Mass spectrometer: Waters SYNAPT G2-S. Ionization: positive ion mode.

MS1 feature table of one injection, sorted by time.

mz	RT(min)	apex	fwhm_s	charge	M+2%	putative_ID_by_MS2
165.091	2.05	3.4e3	66	-	-
153.055	2.13	7.8e4	17	-	-
333.115	2.13	6.1e4	21	-	-
317.120	2.13	5.7e4	17	-	-
125.060	2.13	3.2e4	17	-	-
177.055	2.13	2.7e4	17	-	-
338.087	2.13	2.1e4	16	-	-
195.065	2.13	1.7e4	21	-	-
346.222	2.13	1.6e4	12	-	-
263.139	2.13	1.2e4	29	-	-
197.129	2.13	1.1e4	17	-	-
387.162	2.13	7.7e3	21	-	-
127.039	2.13	7.2e3	17	-	-
149.060	2.13	6.4e3	29	-	-
210.113	2.13	5.9e3	21	-	-
327.141	2.13	5.6e3	17	-	-
151.076	2.13	5.3e3	17	-	-
231.063	2.13	4.9e3	25	-	-
215.089	2.13	4.6e3	25	-	-
427.157	2.13	4.5e3	24	-	-
425.141	2.13	4.3e3	29	-	-
403.157	2.13	3.8e3	49	-	-
337.053	2.13	3.6e3	21	-	-
145.029	2.13	3.6e3	33	-	-
156.102	2.19	9.2e3	33	1	-
423.126	2.19	5.5e3	22	-	-
163.075	2.19	3.4e3	38	-	-
395.094	2.27	5.2e4	21	-	-
134.060	2.27	2.0e4	17	-	-
219.063	2.27	1.9e4	21	-	-
263.102	2.27	1.7e4	12	-	-
137.060	2.27	1.1e4	34	-	-
225.073	2.27	9.0e3	25	-	-
439.156	2.27	8.6e3	25	-	-
179.070	2.27	8.5e3	17	-	-
175.087	2.27	8.0e3	25	-	-
320.119	2.27	6.2e3	29	-	-
379.099	2.27	5.7e3	24	-	-
381.115	2.27	5.3e3	37	1	-
133.101	2.27	5.1e3	22	-	-
161.096	2.27	3.4e3	32	-	-
130.050	2.33	1.9e6	12	-	-
287.100	2.33	1.4e6	17	-	-	C13H16N2O4 [M+Na]+
265.118	2.33	1.2e6	12	-	-	C13H16N2O4 [M+H]+
248.092	2.33	3.5e5	12	-	-
136.076	2.33	2.7e5	12	-	-
129.066	2.33	2.4e5	12	-	-
247.108	2.33	2.0e5	21	-	-
147.077	2.33	1.3e5	17	-	-
219.113	2.33	6.3e4	33	-	-
220.097	2.33	4.4e4	12	-	-
102.055	2.33	3.1e4	21	-	-
267.122	2.33	1.7e4	29	-	-
207.065	2.33	5.7e3	24	-	-
174.054	2.33	5.2e3	29	-	-
118.065	2.41	1.3e5	16	1	-
202.048	2.41	7.0e4	24	-	-
105.034	2.41	6.6e4	21	-	-
330.191	2.41	6.6e4	12	-	-
243.134	2.41	3.0e4	12	1	-
300.180	2.41	2.2e4	21	-	-
152.071	2.41	1.8e4	21	-	-
226.108	2.41	1.7e4	20	-	-
425.177	2.41	1.4e4	21	-	-
123.044	2.41	1.2e4	24	-	-
340.103	2.41	9.2e3	12	-	-
251.139	2.41	8.4e3	37	-	-
164.071	2.41	7.2e3	21	-	-
467.188	2.41	5.6e3	21	-	-
225.124	2.41	5.2e3	12	-	-
231.113	2.41	5.0e3	12	-	-
309.083	2.41	4.8e3	16	-	-
311.146	2.41	4.2e3	37	-	-
263.090	2.41	3.4e3	46	-	-
130.066	2.47	6.2e4	25	1	-
340.175	2.47	5.4e4	16	1	-
258.170	2.47	4.9e4	20	-	-
177.055	2.47	1.5e4	12	-	-
423.162	2.47	1.3e4	12	1	-
158.060	2.47	1.2e4	29	-	-
397.109	2.47	1.2e4	12	-	-
281.099	2.47	9.2e3	20	-	-
342.190	2.47	7.2e3	41	1	-
285.130	2.47	7.0e3	42	-	-
223.094	2.47	5.9e3	29	-	-
229.105	2.47	5.6e3	17	-	-
247.131	2.47	5.4e3	25	-	-
149.096	2.47	4.0e3	66	-	-
339.104	2.47	3.4e3	21	-	-
385.110	2.47	3.3e3	20	-	-
283.115	2.53	1.3e5	20	-	-
225.110	2.53	2.1e4	20	1	-
326.196	2.53	1.3e4	16	-	-
350.086	2.53	1.1e4	24	-	-
237.074	2.53	9.3e3	20	-	-
309.131	2.53	5.1e3	24	-	-
441.172	2.53	4.0e3	45	-	-
469.203	2.53	3.5e3	32	-	-
146.060	2.61	3.8e4	17	-	-
239.089	2.61	3.8e4	12	-	-
367.136	2.61	1.2e4	17	-	-
235.131	2.61	9.9e3	17	-	-
316.212	2.61	9.7e3	17	-	-
135.117	2.61	7.8e3	17	-	-
269.136	2.61	6.4e3	17	-	-
345.153	2.61	3.3e3	13	-	-
369.151	2.67	1.4e5	17	-	-
135.044	2.67	9.3e4	17	-	-
302.196	2.67	4.3e4	17	1	-
107.049	2.67	8.6e3	17	-	-
138.092	2.67	7.0e3	13	-	-
193.121	2.67	6.6e3	17	-	-
153.055	2.67	3.5e3	17	-	-
107.086	2.67	3.4e3	41	-	-
130.050	2.75	5.9e4	12	-	-
328.211	2.75	4.1e4	17	1	-
442.981	2.75	2.2e4	17	-	-
226.969	2.75	1.9e4	17	-	-
241.105	2.75	1.4e4	25	-	-
267.995	2.75	9.2e3	17	-	-
102.055	2.75	5.8e3	17	-	-
163.007	2.75	4.5e3	25	-	-
147.984	2.75	4.2e3	17	-	-
387.126	2.75	4.2e3	17	-	-
119.086	2.75	3.7e3	32	-	-
232.986	2.81	5.3e4	17	1	4
374.084	2.81	5.0e4	17	1	-
130.066	2.81	4.0e4	17	-	-
235.169	2.81	3.9e4	17	-	-
199.021	2.81	3.7e4	17	-	-
330.227	2.81	1.7e4	24	1	-
176.071	2.81	1.7e4	25	-	-
177.128	2.81	1.2e4	22	-	-
451.193	2.81	1.1e4	17	1	-
429.211	2.81	1.0e4	20	-	-
411.201	2.81	8.4e3	20	-	-
217.160	2.81	7.2e3	17	-	-
133.065	2.81	5.7e3	17	-	-
105.070	2.81	5.6e3	17	-	-
253.180	2.81	3.8e3	20	-	-
121.029	2.89	5.6e4	20	-	-
383.131	2.89	1.1e4	57	1	-
239.126	2.89	7.9e3	24	-	-
388.232	2.89	5.0e3	12	-	-
307.115	2.95	5.2e3	20	-	-
166.086	2.95	4.9e3	28	-	-
315.125	2.95	3.6e3	33	-	-
279.132	3.00	2.2e5	20	-	-
257.150	3.00	1.9e5	15	-	-	C12H21N2O4+
344.207	3.00	1.5e5	15	1	-
272.186	3.00	1.1e5	15	-	-
130.050	3.00	2.3e4	15	-	-
221.079	3.00	1.5e4	15	-	-
137.060	3.00	1.4e4	15	-	-
397.110	3.00	1.3e4	12	-	-
305.186	3.00	1.3e4	12	1	-
129.067	3.00	1.0e4	15	-	-
109.065	3.00	4.5e3	37	-	-
111.080	3.00	4.5e3	25	-	-
427.193	3.00	4.4e3	15	-	-
425.177	3.00	4.3e3	20	-	-
281.136	3.00	4.3e3	15	-	-
239.089	3.09	5.8e4	20	-	-
294.170	3.09	1.7e4	20	-	-
399.125	3.09	1.3e4	20	1	-
483.146	3.09	1.0e4	20	-	-
217.159	3.09	8.9e3	17	-	-
197.081	3.09	8.7e3	29	-	-
223.094	3.09	5.6e3	25	-	-
207.100	3.09	4.0e3	53	-	-
453.208	3.09	4.0e3	40	-	-
427.157	3.09	3.3e3	37	-	-
265.105	3.14	5.4e3	28	-	-
120.081	3.14	5.3e3	20	-	-
316.212	3.14	5.3e3	21	-	-
151.076	3.14	4.4e3	17	-	-
211.131	3.14	4.0e3	40	-	-
467.153	3.14	3.5e3	25	-	-
201.125	3.14	3.3e3	40	-	-
321.150	3.22	3.0e4	20	-	-
191.107	3.22	4.6e3	17	-	-
481.216	3.22	4.0e3	25	1	-
291.131	3.28	2.8e4	13	-	-
269.149	3.28	1.0e4	13	-	-
295.152	3.28	7.1e3	17	-	-
107.049	3.28	6.6e3	17	-	-
311.147	3.28	5.4e3	32	-	-
137.060	3.28	5.0e3	25	-	-
260.089	3.28	4.1e3	21	-	-
449.177	3.28	3.7e3	20	-	-
272.186	3.36	2.3e4	15	-	-
330.227	3.36	1.8e4	15	1	-
130.066	3.36	4.2e3	15	-	-
293.138	3.36	3.9e3	24	-	-
253.105	3.36	3.6e3	15	-	-
284.186	3.42	1.1e5	12	-	-
345.152	3.42	2.3e4	17	-	-
387.162	3.42	2.0e4	12	-	-
483.146	3.42	1.7e4	20	-	-
473.198	3.42	6.6e3	17	-	-
287.147	3.42	6.5e3	17	-	-
165.092	3.42	3.9e3	28	-	-
307.115	3.42	3.9e3	25	-	-
385.146	3.48	2.9e4	15	1	-
305.186	3.48	2.9e4	15	1	-	C17H25N2O3+
180.102	3.48	9.4e3	15	-	-
209.116	3.48	5.0e3	40	1	-
269.136	3.48	3.9e3	24	-	-
151.039	3.48	3.2e3	25	-	-
221.079	3.56	6.8e4	20	-	-
346.222	3.56	6.0e4	13	1	-
181.086	3.56	4.0e4	20	-	-
135.081	3.56	2.0e4	17	-	-
397.089	3.56	1.7e4	13	-	-
411.198	3.56	1.7e4	13	-	-
163.075	3.56	7.6e3	17	-	-
309.131	3.56	5.0e3	17	-	-
371.167	3.56	4.3e3	25	-	-
117.070	3.56	4.3e3	17	-	-
415.100	3.62	2.3e5	13	1	-
171.081	3.62	1.3e5	13	1	-
375.107	3.62	1.0e5	13	1	-
462.233	3.62	1.8e4	20	1	-
225.110	3.62	1.3e4	17	-	-
392.109	3.62	1.3e4	13	-	-
153.070	3.62	7.8e3	17	-	-
152.062	3.62	7.8e3	13	-	-
431.072	3.62	7.1e3	13	-	-
216.036	3.62	6.9e3	13	-	-
437.081	3.62	6.7e3	13	-	-
293.081	3.62	5.8e3	20	-	-
128.062	3.62	5.5e3	17	-	-
371.044	3.62	5.0e3	28	-	-
311.091	3.62	4.7e3	17	-	-
143.086	3.62	4.2e3	17	-	-
172.976	3.62	3.9e3	17	-	-
115.055	3.70	1.2e4	17	-	-
332.243	3.70	1.2e4	17	-	-
316.211	3.70	5.4e3	17	-	-
367.136	3.70	4.2e3	17	1	-
342.227	3.75	5.9e4	20	-	-
341.006	3.75	4.7e4	12	-	-
334.989	3.75	2.8e4	12	-	-
191.143	3.75	5.3e3	24	-	-
133.101	3.75	4.8e3	17	-	-
231.137	3.75	4.8e3	37	-	-
295.151	3.75	4.3e3	25	-	-
302.196	3.83	2.5e4	12	1	-
344.243	3.83	2.1e4	28	-	-
483.146	3.83	2.0e4	24	-	-
328.212	3.83	1.0e4	15	-	-
130.065	3.83	5.9e3	15	-	-
358.222	3.83	5.4e3	28	-	-
307.115	3.83	3.5e3	15	-	-
383.130	3.89	6.6e4	17	1	-
481.131	3.89	1.3e4	12	1	-
207.101	3.89	6.9e3	17	1	-
165.055	3.89	4.5e3	17	-	-
269.136	3.89	4.2e3	20	-	-
223.096	3.89	3.6e3	17	-	-
497.125	3.89	3.4e3	24	-	-
415.099	3.95	3.9e5	15	1	3
171.081	3.95	1.4e5	15	1	-
239.068	3.95	6.5e4	15	-	-
431.072	3.95	2.8e4	15	-	-
131.049	3.95	2.5e4	17	-	-
265.105	3.95	1.7e4	15	1	-
217.086	3.95	1.7e4	20	-	-
103.054	3.95	1.5e4	12	-	-
267.121	3.95	1.4e4	28	-	-
233.117	3.95	1.2e4	15	-	-
392.109	3.95	9.8e3	20	-	-
153.069	3.95	9.5e3	20	-	-
425.143	3.95	9.4e3	12	1	-
199.022	3.95	8.0e3	15	-	-
128.062	3.95	7.7e3	15	-	-
152.062	3.95	7.5e3	15	-	-
143.086	3.95	6.0e3	15	-	-
263.089	3.95	5.9e3	12	-	-
137.060	3.95	5.2e3	20	-	-
407.132	3.95	4.7e3	15	-	-
251.126	3.95	4.6e3	15	1	-
189.091	3.95	3.9e3	20	-	-
443.154	3.95	3.6e3	15	-	-
193.121	3.95	3.3e3	20	-	-
445.109	4.03	4.1e4	17	-	-
354.227	4.03	1.2e4	24	-	-
247.096	4.03	1.1e4	20	-	-
274.201	4.03	1.0e4	15	-	-
215.070	4.03	9.6e3	25	-	-
256.097	4.03	8.8e3	17	-	-
201.091	4.03	6.7e3	12	-	-
185.115	4.03	6.3e3	12	-	-
409.146	4.09	3.4e3	17	-	-
311.145	4.09	3.3e3	17	-	-
369.151	4.23	1.1e5	16	-	-
211.094	4.23	1.7e4	16	-	-
358.222	4.23	7.3e3	16	-	-
391.133	4.23	7.3e3	16	-	-
161.060	4.23	6.7e3	20	-	-
431.131	4.23	4.6e3	35	-	-
281.100	4.23	4.5e3	21	-	-
135.117	4.23	3.5e3	20	-	-
331.163	4.23	3.4e3	16	-	-
267.120	4.31	5.2e3	24	-	-
451.194	4.31	3.3e3	15	-	-
221.079	4.36	4.5e3	16	-	-
397.145	4.36	3.9e3	28	-	-
130.065	4.42	9.7e4	20	-	-	C9H8N+
176.071	4.42	2.4e4	24	-	-
315.129	4.42	8.5e3	15	-	-
409.148	4.42	3.8e3	25	1	-
168.102	4.42	3.3e3	20	-	-
369.152	4.50	1.6e6	13	1	-
293.147	4.50	9.4e5	20	1	1
271.165	4.50	2.9e5	12	-	-
311.149	4.50	1.3e5	13	-	-	C16H23O6+
130.050	4.50	5.6e4	17	1	-
385.125	4.50	4.3e4	13	-	-
254.139	4.50	3.8e4	17	-	-
265.143	4.50	3.6e4	13	-	-
135.117	4.50	3.4e4	13	-	-
147.077	4.50	2.9e4	17	-	-
129.066	4.50	2.9e4	20	-	-
107.086	4.50	2.3e4	13	-	-
153.128	4.50	2.1e4	17	-	-
125.096	4.50	2.0e4	17	1	-
193.120	4.50	2.0e4	13	-	-
247.133	4.50	1.8e4	13	-	-
193.062	4.50	1.8e4	20	-	-
328.212	4.50	1.7e4	17	-	-
309.121	4.50	1.6e4	12	-	-
391.134	4.50	1.6e4	13	-	-
275.128	4.50	1.5e4	13	-	-
229.122	4.50	6.1e3	25	-	-
231.138	4.50	5.9e3	17	-	-
249.149	4.50	5.6e3	13	-	-
118.065	4.50	5.3e3	17	-	-
105.070	4.50	4.8e3	17	-	-
409.182	4.50	4.5e3	17	-	-
123.081	4.50	4.4e3	20	-	-
219.138	4.50	4.2e3	17	-	-
163.112	4.50	3.6e3	17	-	-
199.075	4.50	3.5e3	24	-	-
223.133	4.50	3.4e3	17	-	-
159.117	4.50	3.2e3	20	-	-
429.173	4.56	6.9e4	20	1	4
509.162	4.56	1.3e4	17	-	-
197.081	4.56	7.9e3	17	-	-
445.142	4.56	6.9e3	12	-	-
253.142	4.56	5.7e3	25	-	-
149.133	4.56	5.4e3	24	-	-
269.136	4.56	5.4e3	17	-	-
223.073	4.56	5.2e3	25	-	-
203.109	4.64	8.1e3	17	-	-
449.142	4.64	5.5e3	24	-	-
354.228	4.70	4.7e3	25	-	-
227.126	4.70	3.5e3	32	-	-
369.152	4.78	7.4e5	12	1	-
311.148	4.78	4.5e4	12	-	-
193.062	4.78	2.9e4	12	2	-
385.122	4.78	2.7e4	12	-	-
391.133	4.78	2.1e4	15	-	-
330.227	4.78	1.9e4	15	-	-
135.117	4.78	1.6e4	15	-	-
286.201	4.78	1.5e4	12	1	-
265.144	4.78	1.5e4	23	-	-
184.057	4.78	1.3e4	12	-	-
193.121	4.78	1.3e4	15	-	-
107.086	4.78	1.3e4	15	-	-
153.128	4.78	9.9e3	23	-	-
247.133	4.78	9.9e3	12	-	-
400.081	4.78	9.1e3	20	-	-
283.154	4.78	8.4e3	20	-	-
291.119	4.78	5.6e3	15	-	-
401.087	4.78	4.1e3	25	-	-
231.137	4.78	4.0e3	12	-	-
172.976	4.78	3.9e3	15	-	-
273.110	4.78	3.8e3	20	-	-
328.212	4.89	1.2e4	12	-	-
167.071	4.89	4.0e3	12	-	-
121.065	4.89	3.6e3	16	-	-
137.988	4.89	3.3e3	214	1	-
330.227	5.03	5.9e4	12	-	-
413.141	5.03	4.9e3	16	-	-
267.120	5.11	7.8e4	16	1	-
303.086	5.11	4.3e4	28	1	-
180.102	5.11	4.1e4	12	1	-	C10H14NO2+
305.186	5.11	2.1e4	33	1	2
449.178	5.11	1.3e4	20	1	-
501.099	5.11	1.2e4	25	1	-
209.117	5.11	7.5e3	16	-	-
203.107	5.11	5.6e3	23	-	-
289.103	5.11	3.6e3	16	1	-
499.229	5.17	2.6e4	21	-	-
325.069	5.17	3.3e3	28	-	-
591.167	5.25	1.7e4	23	1	-
185.097	5.25	1.2e4	23	1	-
473.238	5.25	1.0e4	15	1	-
345.178	5.30	5.4e3	28	1	-
